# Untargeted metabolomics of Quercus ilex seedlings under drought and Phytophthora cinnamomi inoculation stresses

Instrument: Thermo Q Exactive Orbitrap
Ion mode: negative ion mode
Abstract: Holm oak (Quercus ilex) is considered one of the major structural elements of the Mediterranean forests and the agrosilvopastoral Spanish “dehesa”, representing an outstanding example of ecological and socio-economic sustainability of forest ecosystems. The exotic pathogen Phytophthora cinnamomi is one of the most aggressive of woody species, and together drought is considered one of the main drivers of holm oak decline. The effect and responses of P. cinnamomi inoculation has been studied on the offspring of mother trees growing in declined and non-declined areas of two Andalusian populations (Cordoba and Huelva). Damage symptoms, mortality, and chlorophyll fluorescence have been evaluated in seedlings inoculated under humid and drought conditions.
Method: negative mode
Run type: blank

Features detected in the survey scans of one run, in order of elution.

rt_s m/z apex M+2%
616 322.4321 1.5e5 -
616 591.1159 2.4e5 -
616 513.1297 3.6e5 -
616 174.9479 1.6e5 -
617 99.9256 1.1e6 -
617 659.1035 2.1e5 -
617 369.2425 1.6e5 -
617 81.2976 1.6e5 -
617 461.1585 2.1e6 -
617 379.1553 1.2e6 -
617 367.2457 5.1e5 -
617 445.1424 5.0e5 -
617 197.0270 2.6e5 -
617 337.1837 1.7e5 -
617 112.9680 1.5e5 -
617 299.2585 2.8e6 -
617 529.1454 1.0e6 -
617 665.1204 3.1e5 -
617 435.2332 2.3e5 -
618 249.1492 8.1e5 -
618 279.1632 6.2e5 -
618 761.3892 5.0e5 -
618 519.1481 1.7e5 -
618 112.4210 6.1e5 -
618 145.9414 1.5e5 -
618 134.8750 1.5e5 -
619 325.1998 3.3e5 -
619 204.9702 1.9e5 -
619 113.5557 7.1e5 -
619 447.1427 4.2e5 -
619 383.1422 1.5e5 -
619 380.1586 2.8e5 -
619 515.1299 2.1e5 -
620 131.9440 1.4e6 -
620 889.3973 1.5e5 -
621 173.9258 1.5e6 -
621 250.9642 5.4e5 -
621 520.3842 3.8e5 -
621 371.3158 1.5e5 -
621 112.9895 3.1e6 -
621 212.9105 1.9e6 -
621 166.9934 1.7e6 -
621 99.9255 1.1e6 -
621 248.9734 3.4e5 -
621 248.9711 3.1e5 -
621 136.8913 2.0e5 -
621 478.3894 1.6e6 -
621 421.1871 6.3e5 -
621 489.1746 2.7e5 -
621 96.9726 1.8e5 -
621 249.0829 1.5e5 -
621 154.9734 1.4e6 -
621 112.4193 8.5e5 -
621 241.9133 3.7e5 -
622 174.9259 2.3e5 -
622 99.9256 1.1e6 -
622 213.9105 2.0e5 -
622 117.0192 1.6e5 -
622 314.8732 1.6e5 -
622 129.9361 9.8e5 -
622 118.9264 4.4e5 -
622 277.1838 3.0e5 -
622 96.9723 2.1e5 -
623 131.9440 1.6e6 -
623 112.4216 3.1e5 -
624 98.9390 1.1e6 -
624 174.9479 1.6e5 -
624 260.9015 1.6e5 -
624 102.9566 1.8e6 -
624 113.5542 9.4e5 -
624 112.4204 7.9e5 -
624 191.9460 2.0e5 -
624 380.1586 1.8e5 -
626 397.2257 2.6e6 -
626 113.5551 4.9e5 -
626 465.2131 2.9e5 -
626 333.9375 2.1e5 -
626 475.1742 1.6e5 -
626 421.2258 1.8e6 -
626 284.8772 1.7e5 -
626 112.9896 2.7e6 -
626 112.4200 9.4e5 -
626 407.1867 4.8e5 -
626 489.2132 2.4e5 -
626 114.9491 2.1e5 -
627 96.9726 1.7e5 -
627 128.9282 2.9e5 -
627 407.2222 2.1e5 -
627 119.9074 1.6e5 -
628 113.5534 5.7e5 -
628 78.9589 1.8e6 -
628 146.9233 3.1e5 -
629 441.2520 1.2e6 -
629 509.2391 1.9e5 -
629 274.8854 1.6e5 -
629 112.4212 5.5e5 -
629 277.1836 3.2e5 -
629 131.9441 1.6e6 -
629 113.5556 5.5e5 -
629 507.8746 1.6e5 -
630 291.1995 4.2e5 -
630 257.2119 1.9e5 -
631 146.9233 3.4e5 -
631 113.5530 1.9e5 -
631 177.9566 1.5e5 -
631 485.2783 4.8e5 -
632 113.5544 6.9e5 -
632 112.4205 6.3e5 -
632 78.9589 1.9e6 -
633 113.0243 4.9e5 -
633 174.9478 1.7e5 -
633 594.8120 1.6e5 -
633 102.9566 1.7e6 -
633 529.3039 2.7e5 -
633 100.9369 2.0e5 -
633 132.9481 1.6e5 -
634 112.9896 2.6e6 -
634 271.2275 4.7e5 -
634 112.9719 3.6e5 -
634 133.9233 1.5e5 -
635 238.9312 7.5e5 -
635 112.9958 3.1e5 -
635 96.9726 1.7e5 -
635 127.0147 1.7e5 -
635 466.8725 1.5e5 -
635 462.1621 1.9e5 -
635 148.9495 1.5e5 -
636 113.5552 9.2e5 -
636 112.4199 9.0e5 -
636 394.1742 4.5e5 -
636 267.9189 2.2e5 -
636 455.1415 1.5e5 -
636 597.1332 2.4e5 -
636 325.1640 1.6e5 -
636 113.5537 6.5e5 -
637 665.1201 1.6e5 -
637 529.1455 3.5e5 -
637 407.2219 4.8e5 -
637 328.1829 1.6e5 -
638 212.8815 4.1e5 -
638 339.2323 2.8e5 -
638 112.4230 2.7e5 -
638 132.9480 1.5e5 -
638 78.9589 1.9e6 -
638 361.1660 1.2e6 -
638 429.1531 3.5e5 -
638 291.1996 2.6e5 -
638 497.1413 1.5e5 -
639 698.9096 3.2e5 -
639 83.9306 1.7e5 -
640 132.9232 7.3e5 -
640 118.9264 3.7e5 -
641 112.4209 9.0e5 -
641 112.4175 2.3e5 -
641 78.9589 2.1e6 -
641 464.8780 2.5e5 -
641 568.9020 1.7e5 -
641 534.9412 1.6e5 -
641 174.9635 1.5e5 -
642 271.2275 8.2e5 -
642 327.1263 1.7e5 -
642 421.2023 1.7e5 -
642 113.5548 8.7e5 -
642 112.4195 8.6e5 -
643 112.9469 4.4e5 -
643 132.9480 1.6e5 -
643 112.9890 2.6e6 -
643 112.9718 3.5e5 -
643 215.9212 1.6e5 -
644 210.8837 6.6e5 -
644 291.1995 2.6e5 -
644 190.8906 1.5e5 -
645 113.0238 5.0e5 -
645 328.8887 1.6e5 -
645 382.9108 1.5e5 -
646 113.5551 4.0e5 -
646 897.4202 1.8e5 -
646 113.0019 2.3e5 -
646 297.2429 2.1e5 -
647 353.2149 1.5e6 -
648 112.9935 4.3e5 -
648 449.3116 1.6e5 -
648 376.9031 2.2e5 -
648 112.9895 2.6e6 -
648 131.9440 1.7e6 -
648 112.4222 3.6e5 -
648 113.5527 3.6e5 -
648 142.9286 3.4e5 -
648 338.8925 1.7e5 -
649 113.5559 5.3e5 -
649 582.9170 1.5e5 -
649 146.9232 3.1e5 -
649 100.9367 2.3e5 -
649 198.9313 8.2e5 -
649 305.2150 3.1e5 -
650 112.4217 5.8e5 -
650 113.0114 1.8e5 -
651 113.0004 2.4e5 -
651 112.4194 6.6e5 -
651 291.1995 2.2e5 -
